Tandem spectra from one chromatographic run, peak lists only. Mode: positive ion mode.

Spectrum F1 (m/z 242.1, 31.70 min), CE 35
pico 140.3 intens. 27 | pico 157.1 intens. 38 | pico 166.1 intens. 27 | pico 168.0 intens. 75 | pico 199.2 intens. 23 | pico 201.1 intens. 100 | pico 204.1 intens. 31 | pico 214.2 intens. 23 | pico 221.1 intens. 61 | pico 224.1 intens. 89

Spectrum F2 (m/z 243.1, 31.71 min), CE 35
pico 197.1 intens. 20 | pico 202.2 intens. 29 | pico 222.3 intens. 98 | pico 225.2 intens. 100 | pico 226.6 intens. 22 | pico 227.6 intens. 29 | pico 230.0 intens. 20 | pico 234.0 intens. 38 | pico 235.1 intens. 66 | pico 235.8 intens. 32

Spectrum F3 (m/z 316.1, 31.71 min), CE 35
pico 261.1 intens. 100 | pico 272.2 intens. 45 | pico 273.0 intens. 98 | pico 288.0 intens. 88 | pico 292.7 intens. 39 | pico 294.2 intens. 52 | pico 297.1 intens. 52 | pico 298.1 intens. 98 | pico 301.1 intens. 83 | pico 307.2 intens. 51

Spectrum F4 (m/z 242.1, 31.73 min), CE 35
pico 97.2 intens. 30 | pico 169.3 intens. 24 | pico 198.1 intens. 48 | pico 201.1 intens. 100 | pico 204.2 intens. 33 | pico 205.9 intens. 54 | pico 210.3 intens. 35 | pico 221.3 intens. 81 | pico 223.5 intens. 44 | pico 224.3 intens. 55

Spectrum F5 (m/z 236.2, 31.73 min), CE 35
pico 86.1 intens. 100 | pico 87.1 intens. 53 | pico 151.2 intens. 6 | pico 166.2 intens. 97 | pico 221.3 intens. 3

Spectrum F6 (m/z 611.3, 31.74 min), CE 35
pico 195.0 intens. 13 | pico 366.3 intens. 9 | pico 397.3 intens. 43 | pico 398.3 intens. 100 | pico 399.2 intens. 18 | pico 437.2 intens. 14 | pico 448.3 intens. 41 | pico 449.3 intens. 85 | pico 450.4 intens. 16 | pico 578.3 intens. 24

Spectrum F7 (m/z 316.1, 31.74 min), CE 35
pico 172.2 intens. 26 | pico 265.3 intens. 20 | pico 269.8 intens. 42 | pico 272.3 intens. 25 | pico 273.1 intens. 49 | pico 274.7 intens. 58 | pico 288.2 intens. 54 | pico 297.3 intens. 100 | pico 298.2 intens. 79 | pico 300.3 intens. 19

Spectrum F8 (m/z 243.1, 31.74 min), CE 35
pico 197.1 intens. 33 | pico 202.1 intens. 45 | pico 212.1 intens. 22 | pico 215.0 intens. 21 | pico 221.0 intens. 18 | pico 222.4 intens. 24 | pico 225.0 intens. 100 | pico 233.8 intens. 40 | pico 235.0 intens. 79 | pico 235.8 intens. 41

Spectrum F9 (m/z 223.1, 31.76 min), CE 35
pico 207.1 intens. 100 | pico 209.0 intens. 7

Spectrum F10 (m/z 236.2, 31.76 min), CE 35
pico 86.1 intens. 100 | pico 87.2 intens. 53 | pico 151.2 intens. 9 | pico 166.1 intens. 91

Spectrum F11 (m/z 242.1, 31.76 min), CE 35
pico 198.1 intens. 18 | pico 199.1 intens. 43 | pico 200.9 intens. 100 | pico 204.2 intens. 45 | pico 206.0 intens. 26 | pico 211.1 intens. 24 | pico 214.3 intens. 28 | pico 224.1 intens. 33 | pico 225.8 intens. 21 | pico 232.8 intens. 25

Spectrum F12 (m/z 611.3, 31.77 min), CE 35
pico 195.1 intens. 15 | pico 366.3 intens. 11 | pico 397.3 intens. 48 | pico 398.3 intens. 95 | pico 399.3 intens. 17 | pico 437.3 intens. 14 | pico 448.2 intens. 46 | pico 449.2 intens. 100 | pico 450.2 intens. 20 | pico 578.2 intens. 35

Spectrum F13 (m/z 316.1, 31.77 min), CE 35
pico 260.9 intens. 56 | pico 272.7 intens. 87 | pico 273.3 intens. 41 | pico 275.0 intens. 44 | pico 280.3 intens. 36 | pico 284.8 intens. 32 | pico 288.1 intens. 44 | pico 297.2 intens. 83 | pico 298.2 intens. 100 | pico 300.3 intens. 48

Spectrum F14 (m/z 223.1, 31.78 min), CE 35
pico 207.1 intens. 100 | pico 209.0 intens. 8

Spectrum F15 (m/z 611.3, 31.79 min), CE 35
pico 195.1 intens. 11 | pico 366.2 intens. 12 | pico 397.3 intens. 37 | pico 398.2 intens. 95 | pico 399.3 intens. 15 | pico 437.2 intens. 14 | pico 448.2 intens. 42 | pico 449.2 intens. 100 | pico 450.2 intens. 20 | pico 578.3 intens. 30

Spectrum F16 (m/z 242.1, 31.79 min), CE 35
pico 198.9 intens. 51 | pico 201.1 intens. 76 | pico 204.2 intens. 74 | pico 206.2 intens. 37 | pico 214.2 intens. 52 | pico 219.0 intens. 50 | pico 221.1 intens. 60 | pico 224.3 intens. 100 | pico 225.3 intens. 49 | pico 234.1 intens. 42

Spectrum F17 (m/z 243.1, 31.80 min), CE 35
pico 186.6 intens. 17 | pico 202.0 intens. 32 | pico 204.9 intens. 15 | pico 207.1 intens. 14 | pico 222.5 intens. 25 | pico 224.1 intens. 14 | pico 225.1 intens. 100 | pico 227.7 intens. 30 | pico 234.3 intens. 26 | pico 235.4 intens. 92

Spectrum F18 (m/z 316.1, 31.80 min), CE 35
pico 260.9 intens. 67 | pico 271.9 intens. 32 | pico 273.0 intens. 48 | pico 275.0 intens. 34 | pico 280.1 intens. 21 | pico 288.2 intens. 33 | pico 293.8 intens. 23 | pico 297.0 intens. 28 | pico 298.1 intens. 100 | pico 308.1 intens. 45

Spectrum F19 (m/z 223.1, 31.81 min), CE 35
pico 207.0 intens. 100 | pico 209.0 intens. 7

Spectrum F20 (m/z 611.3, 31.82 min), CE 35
pico 195.1 intens. 13 | pico 366.3 intens. 12 | pico 397.2 intens. 41 | pico 398.3 intens. 100 | pico 399.4 intens. 13 | pico 437.2 intens. 11 | pico 448.2 intens. 40 | pico 449.3 intens. 93 | pico 450.3 intens. 17 | pico 578.2 intens. 32

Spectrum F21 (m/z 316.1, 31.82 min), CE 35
pico 157.5 intens. 27 | pico 261.0 intens. 100 | pico 273.1 intens. 78 | pico 274.8 intens. 33 | pico 284.1 intens. 63 | pico 287.7 intens. 52 | pico 294.8 intens. 70 | pico 297.3 intens. 86 | pico 298.3 intens. 94 | pico 300.0 intens. 37

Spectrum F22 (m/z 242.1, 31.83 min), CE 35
pico 95.0 intens. 16 | pico 172.3 intens. 17 | pico 185.2 intens. 25 | pico 186.0 intens. 13 | pico 201.0 intens. 72 | pico 204.0 intens. 25 | pico 213.6 intens. 14 | pico 221.0 intens. 43 | pico 221.7 intens. 16 | pico 224.1 intens. 100

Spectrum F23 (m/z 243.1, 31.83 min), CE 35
pico 77.2 intens. 12 | pico 200.2 intens. 12 | pico 212.9 intens. 17 | pico 219.8 intens. 14 | pico 222.0 intens. 12 | pico 222.6 intens. 29 | pico 224.6 intens. 22 | pico 225.3 intens. 100 | pico 227.7 intens. 14 | pico 235.2 intens. 83

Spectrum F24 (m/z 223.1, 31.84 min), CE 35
pico 207.1 intens. 100 | pico 209.0 intens. 7

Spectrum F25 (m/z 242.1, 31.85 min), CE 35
pico 157.2 intens. 30 | pico 172.3 intens. 34 | pico 198.0 intens. 20 | pico 200.0 intens. 27 | pico 201.0 intens. 82 | pico 204.1 intens. 64 | pico 206.1 intens. 100 | pico 214.2 intens. 22 | pico 220.8 intens. 26 | pico 224.2 intens. 77

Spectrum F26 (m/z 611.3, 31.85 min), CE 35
pico 195.1 intens. 13 | pico 369.2 intens. 12 | pico 397.2 intens. 43 | pico 398.3 intens. 93 | pico 399.3 intens. 16 | pico 437.1 intens. 14 | pico 448.2 intens. 44 | pico 449.3 intens. 100 | pico 450.3 intens. 19 | pico 578.3 intens. 33

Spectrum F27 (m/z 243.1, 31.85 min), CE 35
pico 202.1 intens. 31 | pico 207.3 intens. 20 | pico 212.7 intens. 27 | pico 214.9 intens. 26 | pico 222.5 intens. 87 | pico 225.2 intens. 100 | pico 227.1 intens. 19 | pico 235.1 intens. 97 | pico 236.0 intens. 25 | pico 243.0 intens. 45

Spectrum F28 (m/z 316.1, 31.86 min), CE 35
pico 261.1 intens. 99 | pico 273.1 intens. 100 | pico 274.2 intens. 83 | pico 279.2 intens. 24 | pico 287.9 intens. 71 | pico 289.1 intens. 24 | pico 297.5 intens. 66 | pico 298.4 intens. 91 | pico 301.1 intens. 27 | pico 306.6 intens. 35

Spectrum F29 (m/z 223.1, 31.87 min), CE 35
pico 207.1 intens. 100 | pico 209.0 intens. 6

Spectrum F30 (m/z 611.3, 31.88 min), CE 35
pico 195.1 intens. 12 | pico 366.2 intens. 14 | pico 397.3 intens. 41 | pico 398.2 intens. 93 | pico 399.2 intens. 15 | pico 437.2 intens. 13 | pico 448.2 intens. 41 | pico 449.2 intens. 100 | pico 450.3 intens. 18 | pico 578.3 intens. 29

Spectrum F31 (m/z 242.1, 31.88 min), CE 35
pico 98.0 intens. 10 | pico 157.4 intens. 11 | pico 178.1 intens. 10 | pico 201.1 intens. 37 | pico 203.9 intens. 22 | pico 206.2 intens. 14 | pico 214.1 intens. 14 | pico 224.1 intens. 100 | pico 225.3 intens. 9 | pico 228.8 intens. 13

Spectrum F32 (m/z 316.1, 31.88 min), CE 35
pico 261.2 intens. 82 | pico 270.1 intens. 67 | pico 273.2 intens. 69 | pico 274.6 intens. 42 | pico 288.2 intens. 62 | pico 297.2 intens. 41 | pico 298.3 intens. 100 | pico 300.3 intens. 23 | pico 306.9 intens. 31 | pico 308.5 intens. 29

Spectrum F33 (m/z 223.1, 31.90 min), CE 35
pico 207.0 intens. 100 | pico 209.1 intens. 8

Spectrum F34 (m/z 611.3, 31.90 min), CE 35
pico 195.1 intens. 14 | pico 397.3 intens. 43 | pico 398.2 intens. 91 | pico 399.2 intens. 26 | pico 437.2 intens. 13 | pico 448.2 intens. 41 | pico 449.2 intens. 100 | pico 450.2 intens. 26 | pico 578.2 intens. 31 | pico 579.3 intens. 12

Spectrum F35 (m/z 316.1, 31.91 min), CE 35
pico 123.1 intens. 37 | pico 261.1 intens. 88 | pico 273.5 intens. 38 | pico 275.0 intens. 52 | pico 288.0 intens. 100 | pico 289.0 intens. 40 | pico 298.2 intens. 51 | pico 301.2 intens. 35 | pico 307.1 intens. 42 | pico 307.9 intens. 41

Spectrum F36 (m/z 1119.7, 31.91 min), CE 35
pico 554.4 intens. 14 | pico 629.0 intens. 8 | pico 696.1 intens. 11 | pico 843.6 intens. 14 | pico 881.9 intens. 86 | pico 1042.2 intens. 100 | pico 1057.9 intens. 63 | pico 1104.6 intens. 23

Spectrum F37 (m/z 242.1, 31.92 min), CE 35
pico 158.0 intens. 33 | pico 178.2 intens. 30 | pico 201.0 intens. 100 | pico 204.0 intens. 34 | pico 205.8 intens. 48 | pico 214.0 intens. 40 | pico 221.1 intens. 33 | pico 223.9 intens. 98 | pico 224.9 intens. 35 | pico 235.0 intens. 20

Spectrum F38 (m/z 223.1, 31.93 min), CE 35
pico 207.1 intens. 100 | pico 209.0 intens. 7

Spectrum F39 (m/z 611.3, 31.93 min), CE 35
pico 195.1 intens. 12 | pico 366.3 intens. 10 | pico 397.2 intens. 40 | pico 398.3 intens. 90 | pico 399.3 intens. 22 | pico 437.2 intens. 13 | pico 448.2 intens. 43 | pico 449.2 intens. 100 | pico 450.2 intens. 24 | pico 578.4 intens. 27

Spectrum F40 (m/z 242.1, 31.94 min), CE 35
pico 88.3 intens. 47 | pico 167.4 intens. 59 | pico 198.0 intens. 71 | pico 201.1 intens. 94 | pico 204.1 intens. 75 | pico 214.3 intens. 56 | pico 221.0 intens. 47 | pico 224.3 intens. 100 | pico 232.8 intens. 47 | pico 237.1 intens. 61

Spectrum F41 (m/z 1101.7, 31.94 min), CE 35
pico 485.2 intens. 19 | pico 486.3 intens. 18 | pico 608.4 intens. 12 | pico 647.3 intens. 26 | pico 648.4 intens. 23 | pico 665.3 intens. 66 | pico 666.4 intens. 100 | pico 892.2 intens. 13 | pico 1044.4 intens. 25 | pico 1084.8 intens. 37

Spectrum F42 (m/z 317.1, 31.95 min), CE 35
pico 215.5 intens. 18 | pico 260.9 intens. 41 | pico 262.2 intens. 17 | pico 271.2 intens. 100 | pico 273.1 intens. 22 | pico 275.8 intens. 60 | pico 277.1 intens. 20 | pico 298.4 intens. 43 | pico 299.3 intens. 33 | pico 308.3 intens. 21

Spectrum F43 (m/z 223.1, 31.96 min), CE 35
pico 207.1 intens. 100 | pico 209.1 intens. 6

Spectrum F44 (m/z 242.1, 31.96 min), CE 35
pico 178.0 intens. 26 | pico 200.9 intens. 100 | pico 214.1 intens. 44 | pico 219.1 intens. 22 | pico 221.2 intens. 78 | pico 223.3 intens. 66 | pico 224.2 intens. 74 | pico 225.1 intens. 21 | pico 233.2 intens. 38 | pico 234.2 intens. 42

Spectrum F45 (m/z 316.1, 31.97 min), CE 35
pico 209.9 intens. 37 | pico 260.9 intens. 72 | pico 273.1 intens. 52 | pico 274.9 intens. 37 | pico 288.1 intens. 82 | pico 295.4 intens. 43 | pico 297.6 intens. 100 | pico 298.4 intens. 60 | pico 300.0 intens. 32 | pico 306.4 intens. 52

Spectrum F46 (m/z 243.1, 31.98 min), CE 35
pico 102.2 intens. 17 | pico 116.3 intens. 27 | pico 183.0 intens. 19 | pico 187.3 intens. 19 | pico 219.3 intens. 22 | pico 222.6 intens. 47 | pico 225.1 intens. 90 | pico 229.9 intens. 18 | pico 235.0 intens. 100 | pico 235.7 intens. 53

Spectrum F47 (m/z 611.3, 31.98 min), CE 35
pico 195.1 intens. 10 | pico 366.2 intens. 10 | pico 397.2 intens. 38 | pico 398.2 intens. 96 | pico 399.2 intens. 21 | pico 437.2 intens. 13 | pico 448.2 intens. 42 | pico 449.2 intens. 100 | pico 450.3 intens. 21 | pico 578.3 intens. 28

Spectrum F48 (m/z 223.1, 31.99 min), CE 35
pico 207.1 intens. 100 | pico 209.0 intens. 7

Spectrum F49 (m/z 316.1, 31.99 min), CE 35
pico 261.1 intens. 62 | pico 270.2 intens. 32 | pico 273.2 intens. 41 | pico 274.4 intens. 29 | pico 275.1 intens. 38 | pico 279.0 intens. 20 | pico 287.5 intens. 24 | pico 293.3 intens. 29 | pico 297.1 intens. 24 | pico 298.2 intens. 100

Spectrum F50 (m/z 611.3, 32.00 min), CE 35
pico 195.2 intens. 14 | pico 366.2 intens. 14 | pico 397.3 intens. 53 | pico 398.2 intens. 98 | pico 399.2 intens. 21 | pico 437.1 intens. 14 | pico 448.2 intens. 42 | pico 449.2 intens. 100 | pico 450.3 intens. 20 | pico 578.3 intens. 36

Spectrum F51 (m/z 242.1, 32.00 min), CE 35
pico 178.1 intens. 25 | pico 186.3 intens. 31 | pico 199.3 intens. 30 | pico 201.1 intens. 100 | pico 204.0 intens. 47 | pico 206.1 intens. 40 | pico 213.9 intens. 31 | pico 221.2 intens. 31 | pico 223.4 intens. 59 | pico 224.3 intens. 67

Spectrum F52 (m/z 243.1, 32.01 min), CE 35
pico 200.8 intens. 39 | pico 202.1 intens. 96 | pico 220.8 intens. 34 | pico 222.6 intens. 82 | pico 224.6 intens. 36 | pico 225.3 intens. 100 | pico 228.2 intens. 64 | pico 234.2 intens. 80 | pico 235.1 intens. 88 | pico 235.8 intens. 91

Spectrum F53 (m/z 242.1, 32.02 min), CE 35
pico 199.1 intens. 35 | pico 201.0 intens. 82 | pico 204.0 intens. 54 | pico 205.1 intens. 45 | pico 206.1 intens. 48 | pico 219.9 intens. 43 | pico 221.2 intens. 76 | pico 224.2 intens. 99 | pico 225.1 intens. 100 | pico 241.8 intens. 30

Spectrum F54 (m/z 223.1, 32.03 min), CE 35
pico 207.0 intens. 100 | pico 209.0 intens. 7

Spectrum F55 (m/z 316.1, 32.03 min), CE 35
pico 255.4 intens. 20 | pico 256.3 intens. 24 | pico 261.2 intens. 61 | pico 273.3 intens. 59 | pico 275.1 intens. 30 | pico 279.1 intens. 33 | pico 288.0 intens. 45 | pico 297.5 intens. 71 | pico 298.3 intens. 100 | pico 300.1 intens. 37

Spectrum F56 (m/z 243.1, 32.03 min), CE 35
pico 183.1 intens. 20 | pico 186.9 intens. 34 | pico 199.0 intens. 17 | pico 212.8 intens. 31 | pico 222.0 intens. 42 | pico 222.7 intens. 47 | pico 225.3 intens. 62 | pico 226.2 intens. 19 | pico 233.8 intens. 45 | pico 235.3 intens. 100

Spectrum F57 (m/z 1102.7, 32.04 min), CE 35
pico 485.3 intens. 18 | pico 486.3 intens. 15 | pico 647.3 intens. 17 | pico 648.3 intens. 29 | pico 665.2 intens. 85 | pico 666.3 intens. 100 | pico 892.4 intens. 16 | pico 893.3 intens. 13 | pico 1044.5 intens. 36 | pico 1084.7 intens. 37

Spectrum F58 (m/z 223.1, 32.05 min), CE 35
pico 207.1 intens. 100 | pico 208.9 intens. 7

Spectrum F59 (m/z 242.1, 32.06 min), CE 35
pico 179.2 intens. 39 | pico 200.2 intens. 88 | pico 201.1 intens. 100 | pico 204.0 intens. 72 | pico 206.0 intens. 99 | pico 214.1 intens. 38 | pico 221.4 intens. 54 | pico 223.7 intens. 73 | pico 224.3 intens. 43 | pico 232.9 intens. 64

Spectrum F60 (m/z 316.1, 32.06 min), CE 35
pico 256.4 intens. 33 | pico 261.0 intens. 35 | pico 273.0 intens. 77 | pico 274.9 intens. 38 | pico 288.5 intens. 42 | pico 292.0 intens. 36 | pico 297.4 intens. 100 | pico 298.2 intens. 60 | pico 300.2 intens. 40 | pico 306.6 intens. 33

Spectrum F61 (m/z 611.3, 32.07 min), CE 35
pico 195.0 intens. 13 | pico 366.2 intens. 11 | pico 397.2 intens. 37 | pico 398.2 intens. 100 | pico 399.2 intens. 17 | pico 437.2 intens. 13 | pico 448.2 intens. 40 | pico 449.2 intens. 94 | pico 450.3 intens. 21 | pico 578.2 intens. 34

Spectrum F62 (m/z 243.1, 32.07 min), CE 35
pico 201.2 intens. 15 | pico 202.0 intens. 47 | pico 211.1 intens. 15 | pico 213.8 intens. 14 | pico 220.2 intens. 15 | pico 221.6 intens. 25 | pico 222.7 intens. 15 | pico 225.1 intens. 72 | pico 235.3 intens. 100 | pico 243.0 intens. 20

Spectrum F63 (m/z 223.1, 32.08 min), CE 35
pico 207.1 intens. 100 | pico 209.1 intens. 7

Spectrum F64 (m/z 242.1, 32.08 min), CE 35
pico 185.2 intens. 37 | pico 201.2 intens. 38 | pico 206.1 intens. 30 | pico 218.3 intens. 23 | pico 220.0 intens. 33 | pico 221.0 intens. 34 | pico 224.1 intens. 100 | pico 229.5 intens. 19 | pico 232.2 intens. 22 | pico 234.6 intens. 40

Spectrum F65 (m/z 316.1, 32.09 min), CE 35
pico 260.9 intens. 100 | pico 270.3 intens. 74 | pico 272.6 intens. 65 | pico 273.5 intens. 36 | pico 275.1 intens. 59 | pico 279.0 intens. 28 | pico 287.7 intens. 62 | pico 297.2 intens. 44 | pico 298.1 intens. 78 | pico 300.2 intens. 24

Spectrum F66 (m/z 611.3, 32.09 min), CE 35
pico 195.1 intens. 12 | pico 366.3 intens. 11 | pico 397.3 intens. 41 | pico 398.3 intens. 91 | pico 399.2 intens. 19 | pico 437.2 intens. 10 | pico 448.2 intens. 35 | pico 449.2 intens. 100 | pico 450.2 intens. 18 | pico 578.2 intens. 32

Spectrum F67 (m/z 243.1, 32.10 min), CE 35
pico 185.2 intens. 29 | pico 201.1 intens. 34 | pico 202.0 intens. 50 | pico 207.1 intens. 30 | pico 212.8 intens. 39 | pico 222.6 intens. 71 | pico 225.2 intens. 100 | pico 229.1 intens. 36 | pico 235.0 intens. 42 | pico 235.6 intens. 89

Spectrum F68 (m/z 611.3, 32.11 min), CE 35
pico 195.1 intens. 12 | pico 366.3 intens. 10 | pico 397.3 intens. 44 | pico 398.3 intens. 97 | pico 399.3 intens. 16 | pico 437.2 intens. 13 | pico 448.3 intens. 41 | pico 449.2 intens. 100 | pico 450.2 intens. 19 | pico 578.2 intens. 35

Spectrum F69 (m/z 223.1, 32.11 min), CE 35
pico 207.1 intens. 100 | pico 209.0 intens. 7

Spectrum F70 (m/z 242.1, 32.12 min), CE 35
pico 172.2 intens. 24 | pico 181.4 intens. 22 | pico 200.5 intens. 71 | pico 201.1 intens. 83 | pico 204.0 intens. 66 | pico 205.5 intens. 28 | pico 206.1 intens. 27 | pico 213.9 intens. 23 | pico 221.1 intens. 22 | pico 224.2 intens. 100

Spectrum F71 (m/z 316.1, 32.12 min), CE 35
pico 261.0 intens. 92 | pico 269.9 intens. 19 | pico 272.9 intens. 38 | pico 274.8 intens. 18 | pico 280.1 intens. 24 | pico 288.0 intens. 38 | pico 297.0 intens. 45 | pico 298.0 intens. 100 | pico 300.5 intens. 18 | pico 301.2 intens. 20

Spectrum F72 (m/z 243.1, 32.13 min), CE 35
pico 135.2 intens. 29 | pico 197.1 intens. 37 | pico 202.1 intens. 31 | pico 212.1 intens. 17 | pico 219.6 intens. 23 | pico 222.2 intens. 33 | pico 225.0 intens. 100 | pico 233.9 intens. 18 | pico 235.0 intens. 29 | pico 235.6 intens. 46

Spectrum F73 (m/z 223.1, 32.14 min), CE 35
pico 207.0 intens. 100 | pico 209.0 intens. 8

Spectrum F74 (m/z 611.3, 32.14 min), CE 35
pico 195.1 intens. 12 | pico 366.2 intens. 12 | pico 397.3 intens. 43 | pico 398.3 intens. 100 | pico 399.3 intens. 15 | pico 437.2 intens. 13 | pico 448.2 intens. 43 | pico 449.2 intens. 91 | pico 450.3 intens. 19 | pico 578.2 intens. 29

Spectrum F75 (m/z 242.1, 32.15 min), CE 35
pico 150.3 intens. 15 | pico 197.1 intens. 16 | pico 201.2 intens. 39 | pico 204.2 intens. 15 | pico 205.1 intens. 15 | pico 210.1 intens. 17 | pico 213.9 intens. 25 | pico 221.2 intens. 86 | pico 224.2 intens. 100 | pico 234.1 intens. 18

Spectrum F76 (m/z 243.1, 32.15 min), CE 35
pico 201.3 intens. 25 | pico 202.1 intens. 31 | pico 206.9 intens. 16 | pico 212.8 intens. 14 | pico 222.5 intens. 55 | pico 225.2 intens. 90 | pico 227.2 intens. 29 | pico 233.9 intens. 29 | pico 235.1 intens. 100 | pico 235.8 intens. 37

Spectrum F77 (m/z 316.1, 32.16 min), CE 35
pico 273.0 intens. 100 | pico 274.8 intens. 82 | pico 279.7 intens. 52 | pico 281.0 intens. 46 | pico 284.3 intens. 44 | pico 287.8 intens. 58 | pico 295.3 intens. 38 | pico 297.1 intens. 37 | pico 298.2 intens. 96 | pico 306.6 intens. 70

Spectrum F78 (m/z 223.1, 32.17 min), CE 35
pico 207.1 intens. 100 | pico 209.1 intens. 7

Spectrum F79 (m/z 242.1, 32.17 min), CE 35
pico 158.2 intens. 33 | pico 176.1 intens. 22 | pico 185.3 intens. 16 | pico 200.3 intens. 31 | pico 201.0 intens. 100 | pico 204.0 intens. 30 | pico 206.0 intens. 20 | pico 214.2 intens. 16 | pico 221.0 intens. 56 | pico 224.2 intens. 82

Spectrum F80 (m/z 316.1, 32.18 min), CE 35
pico 257.5 intens. 49 | pico 261.0 intens. 100 | pico 270.1 intens. 68 | pico 275.0 intens. 79 | pico 288.1 intens. 44 | pico 292.9 intens. 37 | pico 295.2 intens. 45 | pico 298.3 intens. 70 | pico 300.1 intens. 43 | pico 301.3 intens. 37

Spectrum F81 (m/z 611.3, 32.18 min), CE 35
pico 195.1 intens. 13 | pico 366.3 intens. 12 | pico 397.3 intens. 41 | pico 398.2 intens. 86 | pico 399.2 intens. 18 | pico 437.3 intens. 14 | pico 448.2 intens. 38 | pico 449.3 intens. 100 | pico 450.2 intens. 22 | pico 578.3 intens. 29

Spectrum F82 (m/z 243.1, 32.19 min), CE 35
pico 102.2 intens. 16 | pico 187.1 intens. 22 | pico 202.0 intens. 53 | pico 207.5 intens. 18 | pico 215.2 intens. 26 | pico 222.3 intens. 82 | pico 225.1 intens. 91 | pico 226.8 intens. 35 | pico 234.4 intens. 23 | pico 235.4 intens. 100

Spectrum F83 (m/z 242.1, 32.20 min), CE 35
pico 172.4 intens. 16 | pico 183.0 intens. 18 | pico 186.3 intens. 15 | pico 196.2 intens. 19 | pico 198.2 intens. 16 | pico 201.0 intens. 100 | pico 214.4 intens. 28 | pico 221.2 intens. 40 | pico 223.1 intens. 16 | pico 224.2 intens. 34

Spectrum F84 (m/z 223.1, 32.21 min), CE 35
pico 207.0 intens. 100 | pico 209.0 intens. 7

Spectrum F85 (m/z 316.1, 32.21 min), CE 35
pico 261.1 intens. 98 | pico 273.0 intens. 78 | pico 274.9 intens. 41 | pico 288.2 intens. 69 | pico 297.4 intens. 35 | pico 298.2 intens. 100 | pico 300.3 intens. 31 | pico 301.0 intens. 32 | pico 306.8 intens. 73 | pico 308.5 intens. 56

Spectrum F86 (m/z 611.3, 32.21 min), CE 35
pico 195.1 intens. 13 | pico 366.2 intens. 11 | pico 397.3 intens. 50 | pico 398.3 intens. 96 | pico 399.3 intens. 17 | pico 437.2 intens. 13 | pico 448.2 intens. 43 | pico 449.2 intens. 100 | pico 450.3 intens. 26 | pico 578.2 intens. 33

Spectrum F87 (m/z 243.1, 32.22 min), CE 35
pico 201.1 intens. 17 | pico 202.1 intens. 29 | pico 215.0 intens. 11 | pico 219.2 intens. 10 | pico 221.9 intens. 11 | pico 222.6 intens. 100 | pico 225.1 intens. 64 | pico 234.2 intens. 25 | pico 235.0 intens. 40 | pico 235.7 intens. 24

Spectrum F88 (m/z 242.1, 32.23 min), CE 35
pico 122.0 intens. 16 | pico 168.3 intens. 26 | pico 181.2 intens. 26 | pico 191.7 intens. 17 | pico 197.1 intens. 22 | pico 201.0 intens. 44 | pico 204.0 intens. 28 | pico 206.0 intens. 36 | pico 224.1 intens. 100 | pico 233.2 intens. 17

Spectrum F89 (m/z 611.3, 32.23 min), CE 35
pico 195.1 intens. 12 | pico 366.3 intens. 11 | pico 397.2 intens. 37 | pico 398.3 intens. 100 | pico 399.2 intens. 16 | pico 437.2 intens. 12 | pico 448.1 intens. 43 | pico 449.2 intens. 91 | pico 450.2 intens. 17 | pico 578.1 intens. 30

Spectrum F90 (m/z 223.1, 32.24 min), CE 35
pico 207.1 intens. 100 | pico 209.1 intens. 7

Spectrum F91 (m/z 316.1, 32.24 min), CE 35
pico 256.9 intens. 36 | pico 260.9 intens. 77 | pico 273.2 intens. 100 | pico 275.0 intens. 62 | pico 288.2 intens. 41 | pico 294.3 intens. 47 | pico 297.2 intens. 81 | pico 298.1 intens. 58 | pico 300.1 intens. 66 | pico 307.7 intens. 32

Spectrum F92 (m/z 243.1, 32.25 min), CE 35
pico 186.0 intens. 12 | pico 197.1 intens. 20 | pico 201.2 intens. 13 | pico 202.0 intens. 26 | pico 207.2 intens. 21 | pico 222.5 intens. 45 | pico 224.7 intens. 15 | pico 225.3 intens. 48 | pico 233.6 intens. 10 | pico 235.2 intens. 100

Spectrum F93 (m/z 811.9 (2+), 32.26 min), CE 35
pico 666.2 intens. 12 | pico 680.0 intens. 17 | pico 680.7 intens. 45 | pico 722.8 intens. 12 | pico 736.4 intens. 20 | pico 737.1 intens. 100 | pico 738.0 intens. 11 | pico 788.4 intens. 18 | pico 789.1 intens. 9 | pico 1165.5 intens. 17

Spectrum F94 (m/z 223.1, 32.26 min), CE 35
pico 207.0 intens. 100 | pico 209.0 intens. 7

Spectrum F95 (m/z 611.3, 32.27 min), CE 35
pico 195.1 intens. 14 | pico 366.2 intens. 12 | pico 397.3 intens. 45 | pico 398.3 intens. 100 | pico 399.3 intens. 16 | pico 437.1 intens. 14 | pico 448.2 intens. 41 | pico 449.2 intens. 94 | pico 450.3 intens. 20 | pico 578.2 intens. 33

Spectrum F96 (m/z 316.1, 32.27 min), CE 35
pico 114.2 intens. 55 | pico 261.0 intens. 100 | pico 269.1 intens. 46 | pico 270.2 intens. 49 | pico 273.1 intens. 100 | pico 275.0 intens. 59 | pico 297.2 intens. 81 | pico 297.9 intens. 42 | pico 298.5 intens. 60 | pico 300.0 intens. 81

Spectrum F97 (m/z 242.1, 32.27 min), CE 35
pico 144.2 intens. 34 | pico 157.2 intens. 31 | pico 171.1 intens. 36 | pico 201.0 intens. 93 | pico 206.1 intens. 34 | pico 219.8 intens. 52 | pico 221.5 intens. 100 | pico 224.2 intens. 73 | pico 233.2 intens. 52 | pico 242.1 intens. 33

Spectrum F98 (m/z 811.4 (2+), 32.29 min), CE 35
pico 665.8 intens. 8 | pico 680.1 intens. 52 | pico 681.1 intens. 9 | pico 722.7 intens. 12 | pico 736.6 intens. 100 | pico 737.5 intens. 20 | pico 787.8 intens. 9 | pico 788.6 intens. 14 | pico 1164.6 intens. 16 | pico 1165.5 intens. 11

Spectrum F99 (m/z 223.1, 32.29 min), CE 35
pico 207.0 intens. 100 | pico 209.0 intens. 7

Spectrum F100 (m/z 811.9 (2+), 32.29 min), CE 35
pico 666.6 intens. 11 | pico 680.3 intens. 39 | pico 681.0 intens. 14 | pico 722.8 intens. 10 | pico 737.0 intens. 100 | pico 737.9 intens. 10 | pico 788.6 intens. 23 | pico 793.7 intens. 10 | pico 1165.6 intens. 15 | pico 1222.5 intens. 7

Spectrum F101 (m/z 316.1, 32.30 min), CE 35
pico 222.2 intens. 26 | pico 261.0 intens. 63 | pico 273.1 intens. 87 | pico 274.9 intens. 38 | pico 279.0 intens. 28 | pico 288.2 intens. 23 | pico 292.7 intens. 74 | pico 297.4 intens. 100 | pico 298.3 intens. 72 | pico 307.3 intens. 27

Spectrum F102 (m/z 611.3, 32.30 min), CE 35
pico 195.1 intens. 14 | pico 366.2 intens. 12 | pico 397.2 intens. 45 | pico 398.2 intens. 96 | pico 399.2 intens. 20 | pico 437.2 intens. 12 | pico 448.3 intens. 53 | pico 449.2 intens. 100 | pico 450.3 intens. 18 | pico 578.3 intens. 35

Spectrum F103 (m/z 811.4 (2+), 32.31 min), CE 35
pico 666.1 intens. 12 | pico 680.1 intens. 48 | pico 681.0 intens. 11 | pico 722.7 intens. 13 | pico 736.6 intens. 100 | pico 737.5 intens. 17 | pico 788.1 intens. 19 | pico 1164.6 intens. 15 | pico 1165.6 intens. 10 | pico 1221.6 intens. 7

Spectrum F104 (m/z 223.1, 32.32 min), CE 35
pico 207.1 intens. 100 | pico 209.0 intens. 7

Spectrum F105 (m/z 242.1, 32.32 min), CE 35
pico 157.1 intens. 25 | pico 185.4 intens. 19 | pico 198.2 intens. 28 | pico 200.3 intens. 18 | pico 201.0 intens. 56 | pico 204.0 intens. 18 | pico 214.3 intens. 33 | pico 221.4 intens. 20 | pico 224.0 intens. 100 | pico 229.7 intens. 18

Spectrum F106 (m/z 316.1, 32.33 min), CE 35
pico 114.3 intens. 29 | pico 252.3 intens. 29 | pico 261.0 intens. 65 | pico 269.7 intens. 36 | pico 273.3 intens. 84 | pico 275.1 intens. 38 | pico 288.3 intens. 39 | pico 297.4 intens. 65 | pico 298.2 intens. 100 | pico 307.9 intens. 41

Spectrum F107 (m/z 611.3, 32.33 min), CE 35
pico 195.1 intens. 12 | pico 366.2 intens. 12 | pico 397.3 intens. 42 | pico 398.2 intens. 100 | pico 399.3 intens. 22 | pico 437.1 intens. 14 | pico 448.2 intens. 43 | pico 449.2 intens. 93 | pico 450.2 intens. 24 | pico 578.3 intens. 27

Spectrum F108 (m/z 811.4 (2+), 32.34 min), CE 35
pico 666.1 intens. 12 | pico 680.1 intens. 47 | pico 681.0 intens. 8 | pico 722.6 intens. 13 | pico 736.6 intens. 100 | pico 737.6 intens. 14 | pico 788.1 intens. 15 | pico 793.1 intens. 7 | pico 1164.5 intens. 15 | pico 1165.5 intens. 9

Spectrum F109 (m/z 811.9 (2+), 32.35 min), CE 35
pico 666.2 intens. 10 | pico 680.4 intens. 49 | pico 722.8 intens. 9 | pico 737.0 intens. 100 | pico 738.0 intens. 9 | pico 788.5 intens. 20 | pico 793.7 intens. 8 | pico 1164.6 intens. 7 | pico 1165.6 intens. 17 | pico 1222.7 intens. 9

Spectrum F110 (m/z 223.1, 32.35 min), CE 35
pico 207.0 intens. 100 | pico 209.0 intens. 7

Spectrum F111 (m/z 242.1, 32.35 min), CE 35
pico 71.2 intens. 19 | pico 102.2 intens. 18 | pico 199.2 intens. 38 | pico 201.0 intens. 100 | pico 204.0 intens. 27 | pico 213.9 intens. 26 | pico 221.6 intens. 57 | pico 224.0 intens. 76 | pico 225.2 intens. 30 | pico 229.5 intens. 33

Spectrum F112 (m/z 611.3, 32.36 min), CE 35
pico 195.1 intens. 16 | pico 366.2 intens. 13 | pico 397.2 intens. 39 | pico 398.2 intens. 94 | pico 399.2 intens. 18 | pico 437.2 intens. 12 | pico 448.3 intens. 46 | pico 449.3 intens. 100 | pico 450.2 intens. 19 | pico 578.2 intens. 35

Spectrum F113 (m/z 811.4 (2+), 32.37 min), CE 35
pico 666.1 intens. 13 | pico 679.8 intens. 23 | pico 680.5 intens. 23 | pico 722.6 intens. 15 | pico 736.6 intens. 100 | pico 737.6 intens. 17 | pico 788.1 intens. 19 | pico 1065.5 intens. 7 | pico 1164.6 intens. 17 | pico 1165.5 intens. 10

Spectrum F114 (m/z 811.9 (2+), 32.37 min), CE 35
pico 666.4 intens. 15 | pico 680.2 intens. 46 | pico 681.1 intens. 18 | pico 722.9 intens. 14 | pico 736.8 intens. 100 | pico 737.6 intens. 41 | pico 788.4 intens. 18 | pico 789.1 intens. 10 | pico 802.1 intens. 9 | pico 1165.6 intens. 19

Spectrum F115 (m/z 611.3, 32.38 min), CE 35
pico 195.1 intens. 14 | pico 369.3 intens. 13 | pico 397.3 intens. 42 | pico 398.3 intens. 100 | pico 399.2 intens. 21 | pico 437.2 intens. 14 | pico 448.2 intens. 44 | pico 449.2 intens. 97 | pico 450.2 intens. 22 | pico 578.3 intens. 34

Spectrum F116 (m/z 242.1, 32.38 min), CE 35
pico 169.0 intens. 51 | pico 196.0 intens. 51 | pico 200.5 intens. 57 | pico 201.2 intens. 78 | pico 204.0 intens. 94 | pico 220.4 intens. 59 | pico 223.4 intens. 45 | pico 224.3 intens. 100 | pico 226.9 intens. 42 | pico 230.3 intens. 49

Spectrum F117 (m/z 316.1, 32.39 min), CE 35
pico 230.7 intens. 53 | pico 261.1 intens. 100 | pico 273.1 intens. 57 | pico 274.2 intens. 42 | pico 275.1 intens. 55 | pico 287.4 intens. 73 | pico 288.3 intens. 93 | pico 297.4 intens. 87 | pico 298.3 intens. 84 | pico 300.0 intens. 43

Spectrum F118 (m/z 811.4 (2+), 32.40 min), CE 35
pico 680.1 intens. 51 | pico 681.0 intens. 10 | pico 722.4 intens. 8 | pico 736.6 intens. 100 | pico 737.5 intens. 18 | pico 787.8 intens. 8 | pico 788.6 intens. 12 | pico 793.3 intens. 9 | pico 1164.6 intens. 14 | pico 1165.6 intens. 11

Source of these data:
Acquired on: LTQ-FT (Thermo Fisher Scientific)
Sample: a blank or control run
Data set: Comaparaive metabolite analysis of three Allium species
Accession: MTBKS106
